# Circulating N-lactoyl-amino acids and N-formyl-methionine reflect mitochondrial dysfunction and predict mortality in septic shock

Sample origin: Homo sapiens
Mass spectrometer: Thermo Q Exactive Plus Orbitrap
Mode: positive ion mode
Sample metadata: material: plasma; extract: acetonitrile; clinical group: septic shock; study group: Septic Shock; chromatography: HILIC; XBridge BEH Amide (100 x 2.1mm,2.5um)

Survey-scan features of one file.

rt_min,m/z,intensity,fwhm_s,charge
6.28,168.946,4.1e6,5,-
6.28,274.910,2.4e6,5,-
6.30,203.053,1.3e7,6,1
6.30,178.059,9.3e6,5,1
6.30,198.085,1.8e6,8,-
6.30,264.119,1.6e6,5,-
6.30,421.006,1.4e6,6,1
6.32,315.068,8.1e7,6,1
6.32,337.049,3.7e7,6,1
6.32,359.031,1.4e7,6,1
6.32,365.105,7.1e6,7,1
6.32,169.058,4.8e6,8,1
6.32,381.013,4.7e6,6,1
6.32,170.093,4.7e6,13,-
6.32,629.127,2.1e6,5,1
6.32,651.109,2.0e6,4,1
6.32,244.079,1.5e6,6,1
6.34,293.098,1.9e6,6,1
6.36,377.146,5.6e6,5,-
6.37,156.077,2.4e7,14,1
6.37,110.071,3.6e6,14,1
6.52,276.119,6.7e6,5,1
6.54,235.093,1.4e7,6,1
6.54,142.939,5.0e6,6,-
6.54,164.921,2.1e6,9,-
6.56,293.098,8.4e7,5,1
6.56,147.077,1.0e7,10,1
6.56,130.050,6.8e6,11,1
6.56,249.108,2.7e6,6,1
6.56,262.888,2.4e6,6,-
6.56,160.061,1.7e6,5,-
6.58,229.119,1.2e7,7,1
6.58,118.086,1.5e6,19,-
6.62,156.077,1.9e7,5,1
6.62,128.954,3.0e6,6,-
6.62,110.071,2.7e6,6,-
6.68,315.080,2.8e8,15,1
6.68,189.087,1.1e7,7,1
6.68,235.093,9.0e6,12,1
6.68,187.071,3.7e6,6,1
